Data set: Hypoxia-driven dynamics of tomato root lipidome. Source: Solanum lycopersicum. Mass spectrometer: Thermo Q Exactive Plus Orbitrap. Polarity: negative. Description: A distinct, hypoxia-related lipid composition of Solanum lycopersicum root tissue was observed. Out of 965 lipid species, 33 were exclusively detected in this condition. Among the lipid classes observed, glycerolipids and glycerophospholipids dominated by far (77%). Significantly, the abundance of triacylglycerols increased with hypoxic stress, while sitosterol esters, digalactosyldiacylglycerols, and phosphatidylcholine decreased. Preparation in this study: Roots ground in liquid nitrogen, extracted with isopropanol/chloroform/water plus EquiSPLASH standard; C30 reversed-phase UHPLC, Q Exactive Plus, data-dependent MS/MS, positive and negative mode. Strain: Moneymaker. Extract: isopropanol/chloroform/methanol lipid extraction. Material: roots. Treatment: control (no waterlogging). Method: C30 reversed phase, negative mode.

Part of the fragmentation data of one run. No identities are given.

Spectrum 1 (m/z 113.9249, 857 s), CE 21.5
68.994; 57
69.998; 49
97.930; 12
113.925; 100

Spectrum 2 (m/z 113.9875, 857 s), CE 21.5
68.994; 100
69.998; 85
97.930; 20
113.988; 17

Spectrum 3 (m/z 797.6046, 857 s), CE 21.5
81.956; 5
241.217; 27
288.293; 78
466.294; 5
737.583; 100

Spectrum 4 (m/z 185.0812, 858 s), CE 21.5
70.036; 38
70.040; 67
125.097; 26
140.898; 69
141.091; 79
156.894; 100
185.081; 66

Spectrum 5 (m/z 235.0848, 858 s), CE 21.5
71.053; 82
71.058; 38
71.061; 39
90.932; 70
128.984; 33
145.016; 100
146.958; 53
173.011; 38
176.024; 24
235.084; 22

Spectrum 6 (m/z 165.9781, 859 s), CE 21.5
71.051; 5
71.054; 1
134.006; 1
141.979; 1
165.978; 100

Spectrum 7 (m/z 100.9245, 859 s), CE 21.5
99.924; 34
100.898; 1
100.925; 33
100.932; 100

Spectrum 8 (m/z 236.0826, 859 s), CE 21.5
70.918; 7
91.930; 16
103.919; 18
174.009; 25
176.024; 78
178.040; 100
194.035; 11
222.802; 9
222.926; 8
236.085; 14

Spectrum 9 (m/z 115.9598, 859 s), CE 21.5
70.359; 13
99.924; 100
115.960; 6

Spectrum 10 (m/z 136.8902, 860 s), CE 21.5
52.044; 3
62.963; 3
93.033; 27
93.044; 4
136.890; 100

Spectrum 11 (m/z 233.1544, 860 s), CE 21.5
60.902; 1
91.004; 1
111.898; 1
188.942; 2
228.979; 1
233.154; 100

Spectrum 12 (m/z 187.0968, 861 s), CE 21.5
59.012; 3
87.066; 2
99.924; 3
115.919; 3
125.096; 56
142.897; 8
143.898; 11
158.892; 11
159.893; 14
187.097; 100

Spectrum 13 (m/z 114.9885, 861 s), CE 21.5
68.994; 20
97.930; 12
99.924; 100

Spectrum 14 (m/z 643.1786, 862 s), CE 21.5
68.994; 13
100.932; 4
112.984; 100
115.919; 11
158.974; 18

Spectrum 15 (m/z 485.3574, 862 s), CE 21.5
53.930; 6
70.063; 18
112.985; 2
126.980; 2
147.056; 4
163.033; 25
376.254; 2
423.376; 2
457.365; 12
485.356; 100

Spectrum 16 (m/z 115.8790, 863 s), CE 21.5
99.924; 100
115.877; 6

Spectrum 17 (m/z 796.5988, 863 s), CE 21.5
241.217; 33
287.286; 81
288.292; 27
349.950; 4
466.292; 11
500.073; 4
736.576; 100
737.582; 39

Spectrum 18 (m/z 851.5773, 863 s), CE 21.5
163.033; 100
383.066; 9
415.792; 7
805.569; 17

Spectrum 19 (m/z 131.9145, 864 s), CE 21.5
70.031; 6
99.924; 6
100.932; 6
115.919; 100

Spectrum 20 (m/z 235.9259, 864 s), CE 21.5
87.924; 7
91.930; 25
103.919; 24
107.925; 11
108.011; 7
129.049; 6
151.847; 8
174.009; 11
176.024; 55
178.040; 100

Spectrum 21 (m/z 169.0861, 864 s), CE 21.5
63.934; 4
71.049; 7
83.049; 5
97.064; 7
125.060; 8
125.096; 100
169.086; 44

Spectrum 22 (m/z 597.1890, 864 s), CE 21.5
100.932; 22
112.984; 14
115.919; 47
158.975; 100
197.939; 5
220.763; 5
334.871; 5
366.805; 6
478.486; 5
520.930; 5

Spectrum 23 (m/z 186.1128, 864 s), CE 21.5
67.976; 3
69.880; 21
69.884; 15
87.887; 3
103.040; 4
125.096; 54
142.897; 15
158.892; 17
186.113; 100

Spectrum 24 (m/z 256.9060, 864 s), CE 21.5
106.890; 5
198.864; 100

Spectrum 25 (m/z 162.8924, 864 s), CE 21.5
54.915; 2
101.923; 3
104.078; 2
118.923; 8
118.991; 13
119.049; 7
119.922; 3
142.845; 3
142.992; 3
162.893; 100

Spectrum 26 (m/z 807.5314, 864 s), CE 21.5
71.053; 6
163.033; 100
164.036; 27
165.028; 32
807.530; 72

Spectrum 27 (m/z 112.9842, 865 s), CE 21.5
68.879; 6
68.994; 100
112.984; 9

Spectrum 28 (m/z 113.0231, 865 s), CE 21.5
68.994; 100

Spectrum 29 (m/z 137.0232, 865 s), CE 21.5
82.913; 12
93.033; 100
137.023; 96

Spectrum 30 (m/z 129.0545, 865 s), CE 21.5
69.927; 100
84.983; 16
85.028; 46
99.924; 29
101.023; 14
127.073; 9
129.055; 23

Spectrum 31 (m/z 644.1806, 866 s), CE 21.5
100.932; 18
112.984; 79
115.919; 58
116.920; 15
120.037; 11
158.975; 100
159.975; 44
422.981; 13
635.724; 14

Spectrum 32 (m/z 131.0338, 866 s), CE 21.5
85.064; 21
87.044; 35
98.938; 7
99.924; 30
113.925; 100
131.034; 17

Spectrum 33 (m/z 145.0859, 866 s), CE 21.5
83.049; 5
99.924; 5
100.932; 55
101.060; 6
101.932; 7
115.919; 100
116.919; 10
116.927; 5

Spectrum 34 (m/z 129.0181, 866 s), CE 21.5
52.051; 36
62.898; 30
85.028; 100
99.924; 91
101.023; 39
129.018; 86

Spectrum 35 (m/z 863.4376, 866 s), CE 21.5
71.055; 18
71.059; 9
270.966; 8
509.201; 13
511.213; 35
527.207; 15
535.210; 11
555.202; 100
579.204; 37
771.427; 60

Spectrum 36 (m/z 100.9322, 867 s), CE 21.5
53.000; 1
83.929; 1
100.932; 100

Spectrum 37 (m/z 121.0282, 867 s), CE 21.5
53.766; 3
62.180; 3
70.789; 17
70.793; 7
77.535; 3
78.865; 3
94.029; 5
121.028; 100

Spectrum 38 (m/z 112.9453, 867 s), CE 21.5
68.994; 100

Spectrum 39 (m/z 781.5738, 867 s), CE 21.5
185.031; 4
241.217; 32
288.293; 99
338.314; 5
356.264; 5
506.226; 5
781.576; 100

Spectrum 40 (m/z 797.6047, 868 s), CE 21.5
81.956; 5
241.217; 24
288.293; 73
466.294; 7
737.583; 100

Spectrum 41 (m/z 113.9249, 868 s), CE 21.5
68.994; 63
69.998; 58
97.930; 11
113.925; 100

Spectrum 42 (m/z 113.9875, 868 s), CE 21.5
68.994; 100
69.998; 92
97.930; 17
113.987; 20

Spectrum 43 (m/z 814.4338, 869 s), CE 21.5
96.958; 5
97.009; 3
196.895; 5
279.234; 5
391.226; 7
516.177; 5
534.189; 4
754.385; 29
796.421; 8
814.434; 100

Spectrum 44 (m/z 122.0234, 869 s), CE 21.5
74.947; 9
94.028; 30
95.012; 14
122.023; 100

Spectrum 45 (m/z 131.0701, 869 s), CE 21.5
85.064; 17
87.044; 53
99.924; 27
113.925; 100
131.070; 33

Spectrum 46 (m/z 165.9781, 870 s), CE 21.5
134.005; 2
161.844; 1
165.978; 100

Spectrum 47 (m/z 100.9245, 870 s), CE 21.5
57.033; 2
100.925; 100

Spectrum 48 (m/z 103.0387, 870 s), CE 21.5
57.033; 100
59.049; 19
100.924; 21
103.039; 28

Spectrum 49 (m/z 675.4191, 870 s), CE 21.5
70.929; 6
163.032; 100
409.158; 4
675.420; 21

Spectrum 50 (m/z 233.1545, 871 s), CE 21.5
133.908; 1
188.942; 1
233.154; 100

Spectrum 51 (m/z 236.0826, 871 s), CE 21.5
72.982; 7
91.930; 30
103.919; 23
145.929; 8
174.009; 28
176.024; 56
178.040; 100
236.083; 20

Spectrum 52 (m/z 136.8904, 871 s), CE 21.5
69.961; 3
70.038; 35
93.033; 31
93.044; 4
136.891; 100

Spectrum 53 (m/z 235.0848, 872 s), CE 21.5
90.932; 30
102.932; 25
106.927; 33
128.984; 44
145.016; 100
146.959; 47

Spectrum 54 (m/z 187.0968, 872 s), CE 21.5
72.086; 2
90.083; 2
125.096; 44
126.099; 4
142.897; 8
143.898; 10
158.892; 13
159.893; 12
169.086; 4
187.097; 100

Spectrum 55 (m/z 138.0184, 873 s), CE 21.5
76.030; 3
108.020; 9
138.018; 100

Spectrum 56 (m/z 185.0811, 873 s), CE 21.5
71.079; 48
125.096; 17
140.899; 54
141.091; 79
156.894; 100
185.081; 79

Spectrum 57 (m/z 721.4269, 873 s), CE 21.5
152.995; 7
163.033; 14
255.233; 100
391.226; 9
483.274; 5
675.418; 8

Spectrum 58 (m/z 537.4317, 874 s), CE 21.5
118.002; 2
310.226; 2
327.984; 2
451.441; 2
537.431; 100

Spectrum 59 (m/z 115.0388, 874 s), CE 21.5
68.994; 21
97.930; 14
99.924; 100

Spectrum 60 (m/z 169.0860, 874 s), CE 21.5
71.049; 10
97.065; 6
123.080; 5
125.060; 11
125.096; 100
169.086; 38
